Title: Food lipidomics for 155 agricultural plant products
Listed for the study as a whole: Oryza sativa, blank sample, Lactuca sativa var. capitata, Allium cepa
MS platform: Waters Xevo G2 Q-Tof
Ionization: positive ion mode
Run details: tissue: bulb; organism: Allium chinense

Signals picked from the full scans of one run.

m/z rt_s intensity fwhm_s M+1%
338.341 747 7.1e2 3 -
280.165 747 3.0e2 2 -
171.148 747 3.5e2 4 -
129.104 748 5.4e2 3 -
715.517 748 3.1e2 1 -
156.140 748 3.1e2 1 -
151.123 748 4.9e2 3 -
1277.852 748 5.2e2 2 -
199.176 748 4.6e2 3 -
271.268 748 2.9e2 2 -
188.952 749 5.6e2 2 -
279.162 749 4.4e2 2 -
125.110 749 6.2e2 6 -
219.176 749 3.2e2 3 -
139.123 749 4.9e2 3 -
156.138 749 4.0e2 2 -
392.288 749 6.6e2 3 -
1277.334 750 3.3e2 2 -
782.567 750 3.4e2 2 -
207.167 750 3.7e2 2 -
183.151 751 4.1e2 4 -
279.157 751 5.1e2 3 -
1278.335 751 3.4e2 2 -
301.223 751 3.0e2 5 -
392.276 752 7.9e2 2 -
718.521 752 3.6e2 2 -
279.165 752 3.4e2 2 -
129.103 753 5.0e2 3 -
871.562 753 4.1e2 2 -
167.034 753 3.9e2 5 -
139.126 753 6.8e2 3 -
142.124 753 4.7e2 2 -
198.163 753 3.3e2 2 -
156.111 754 4.1e2 2 -
225.147 754 4.6e2 2 -
427.380 754 3.3e2 3 -
183.146 754 5.4e2 5 -
139.122 755 3.5e2 2 -
219.174 755 6.2e2 2 -
207.159 755 4.5e2 2 -
195.124 755 3.0e2 2 -
169.134 756 8.9e2 5 -
690.498 756 4.0e2 2 -
167.029 756 2.9e2 2 -
171.150 756 5.3e2 4 -
118.088 756 4.2e2 3 -
871.577 756 4.0e2 2 -
114.091 756 3.7e2 2 -
151.121 757 3.8e2 2 -
413.282 757 3.0e2 2 -
690.512 758 4.1e2 3 -
179.071 758 3.5e2 2 -
139.043 758 3.2e2 2 -
139.122 758 4.3e2 2 -
228.197 758 3.3e2 2 -
155.116 760 6.0e2 5 -
146.116 760 4.7e2 2 -
128.112 760 4.0e2 6 -
207.164 760 3.6e2 4 -
716.512 760 4.0e2 2 -
129.104 761 5.6e2 5 -
392.288 761 3.2e2 1 -
169.134 761 8.6e2 6 -
139.120 761 6.4e2 3 -
167.031 761 2.9e2 2 -
183.149 762 4.4e2 10 -
118.082 762 3.3e2 2 -
391.291 762 9.2e2 3 -
125.110 762 3.9e2 2 -
715.524 762 3.9e2 2 -
279.163 762 3.0e2 3 -
155.119 763 4.0e2 3 -
114.092 763 3.0e2 2 -
142.123 764 3.1e2 3 -
118.090 764 3.5e2 2 -
190.957 764 6.7e2 6 -
129.098 765 6.1e2 2 -
125.107 765 4.0e2 2 -
129.107 765 3.0e2 2 -
149.024 765 7.4e2 2 -
391.284 765 6.3e2 2 -
716.521 765 2.9e2 2 -
714.527 765 3.0e2 3 -
149.022 766 5.0e2 5 -
129.103 766 3.4e2 3 -
151.120 766 3.2e2 1 -
692.511 766 3.5e2 2 -
114.093 767 6.4e2 1 -
190.961 767 8.8e2 4 -
151.123 767 2.9e2 2 -
118.090 767 3.1e2 1 -
169.133 767 6.8e2 5 -
207.159 768 5.3e2 3 -
690.496 768 5.5e2 6 -
715.505 769 3.4e2 1 -
125.107 770 5.5e2 4 -
128.104 770 4.5e2 3 -
391.272 770 3.2e2 3 -
714.493 770 5.8e2 3 -
131.107 770 3.0e2 1 -
129.099 771 4.7e2 4 -
128.107 771 3.1e2 3 -
114.089 771 2.8e2 3 -
111.092 772 4.7e2 5 -
716.516 772 3.2e2 1 -
690.514 772 4.2e2 4 -
169.131 773 3.7e2 3 -
207.162 773 3.0e2 2 -
714.507 774 2.9e2 4 -
114.094 774 3.0e2 2 -
139.120 775 7.3e2 1 -
118.088 775 3.0e2 3 -
147.934 775 6.3e2 2 -
151.124 775 4.5e2 2 -
125.110 775 3.0e2 2 -
171.151 775 4.4e2 4 -
219.173 775 3.0e2 1 -
391.284 775 3.8e2 4 -
118.087 777 3.1e2 4 -
186.037 777 4.8e2 2 -
190.957 778 1.0e3 12 -
186.045 778 2.9e2 3 -
169.130 779 3.6e2 2 -
111.091 780 5.2e2 2 -
125.107 781 3.2e2 1 -
129.102 782 3.7e2 2 -
188.958 782 7.8e2 13 -
186.044 782 5.0e2 3 -
200.059 782 3.8e2 4 -
149.933 783 9.0e2 1 -
171.149 783 7.6e2 7 -
207.159 783 3.0e2 2 -
186.048 784 3.1e2 2 -
111.094 784 3.3e2 5 -
169.132 785 3.8e2 2 -
111.089 787 3.5e2 2 -
118.083 787 3.4e2 4 -
207.160 787 3.1e2 2 -
186.043 787 3.5e2 6 -
190.954 788 7.1e2 3 -
129.101 788 5.6e2 4 -
171.149 790 7.0e2 4 -
167.013 790 4.6e2 2 -
215.024 790 3.3e2 2 -
171.153 792 3.3e2 2 -
171.147 794 6.5e2 1 -
129.099 794 3.6e2 2 -
190.962 795 5.9e2 3 -
128.111 796 3.0e2 2 -
111.090 796 3.1e2 5 -
129.103 796 3.8e2 3 -
103.955 796 3.5e2 1 -
171.146 797 7.1e2 3 -
170.128 797 5.6e2 2 -
172.955 797 3.0e2 2 -
188.957 798 8.2e2 4 -
146.980 798 7.8e2 6 -
129.101 798 3.1e2 3 -
197.002 799 3.6e2 6 -
190.958 800 5.7e2 3 -
155.976 800 3.4e2 2 -
118.080 800 6.4e2 2 -
170.129 801 7.4e2 9 -
188.959 802 9.0e2 3 -
190.958 805 7.4e2 3 -
118.083 805 5.2e2 2 -
196.998 805 3.1e2 3 -
128.107 806 3.2e2 1 -
149.932 806 8.5e2 2 -
129.064 806 3.8e2 2 -
188.955 806 7.4e2 3 -
171.150 807 7.0e2 2 -
170.130 808 8.2e2 7 -
190.956 808 7.3e2 3 -
129.103 808 3.2e2 3 -
114.090 808 4.4e2 2 -
190.962 809 5.7e2 5 -
149.930 810 9.2e2 7 -
103.955 811 3.2e2 6 -
149.934 813 8.2e2 3 -
113.069 813 2.9e2 1 -
183.141 813 3.0e2 2 -
111.092 813 4.4e2 3 -
103.956 815 4.1e2 3 -
111.091 815 3.4e2 2 -
149.931 816 7.3e2 1 -
163.102 816 2.9e2 1 -
147.929 817 8.5e2 2 -
172.957 817 3.2e2 2 -
197.003 819 3.2e2 3 -
111.097 819 2.8e2 1 -
171.152 820 5.5e2 3 -
103.955 820 3.4e2 2 -
147.933 820 9.4e2 2 -
196.995 821 3.8e2 1 -
146.981 821 9.3e2 5 -
111.092 821 2.9e2 2 -
118.085 821 3.0e2 3 -
188.957 822 7.2e2 1 -
149.935 823 6.3e2 2 -
147.935 823 6.2e2 2 -
111.092 823 3.1e2 2 -
146.979 825 6.5e2 6 -
164.017 825 3.0e2 2 -
170.127 825 4.5e2 9 -
188.960 826 6.7e2 6 -
103.953 828 3.6e2 2 -
190.958 828 8.2e2 8 -
111.093 829 4.0e2 2 -
190.963 829 4.9e2 2 -
188.956 830 9.4e2 3 -
129.099 831 4.8e2 2 -
190.958 831 9.5e2 4 -
149.927 831 8.7e2 2 -
170.128 831 7.6e2 2 -
149.930 832 7.9e2 2 -
149.023 832 3.1e2 2 -
146.981 833 7.6e2 6 -
103.957 834 4.0e2 5 -
155.977 834 3.2e2 2 -
111.096 835 3.4e2 4 -
155.974 835 3.2e2 2 -
149.024 836 4.2e2 1 -
190.956 836 6.5e2 2 -
146.984 837 5.4e2 4 -
182.988 837 3.6e2 2 -
171.150 837 9.9e2 3 -
170.132 838 7.7e2 5 -
146.982 838 7.3e2 3 -
129.103 839 4.2e2 3 -
196.997 840 3.8e2 2 -
190.957 840 7.5e2 3 -
188.962 841 6.1e2 4 -
190.961 842 8.5e2 3 -
146.977 842 4.3e2 3 -
141.962 843 3.2e2 2 -
188.959 844 6.5e2 4 -
111.093 845 4.4e2 1 -
207.163 845 3.0e2 2 -
188.962 845 5.8e2 5 -
170.130 847 7.3e2 6 -
190.958 848 7.5e2 4 -
103.959 848 3.5e2 2 -
197.002 849 3.3e2 2 -
170.116 849 3.5e2 1 -
171.154 850 9.4e2 6 -
149.933 852 9.7e2 3 -
171.151 853 8.4e2 9 -
197.004 853 3.0e2 2 -
170.125 854 4.1e2 2 -
170.132 855 5.8e2 6 -
139.046 858 3.0e2 1 -
147.935 859 9.5e2 3 -
190.958 859 8.1e2 3 -
128.107 859 3.3e2 2 -
171.155 859 5.5e2 3 -
170.127 860 5.7e2 2 -
171.141 860 4.3e2 2 -
129.101 860 6.6e2 1 -
122.073 862 4.2e2 2 -
147.935 863 5.9e2 2 -
207.162 863 3.1e2 2 -
197.002 863 8.6e2 1 -
111.092 863 4.5e2 2 -
155.973 863 3.0e2 2 -
118.088 866 2.9e2 2 -
170.128 867 6.5e2 3 -
155.977 868 5.3e2 2 -
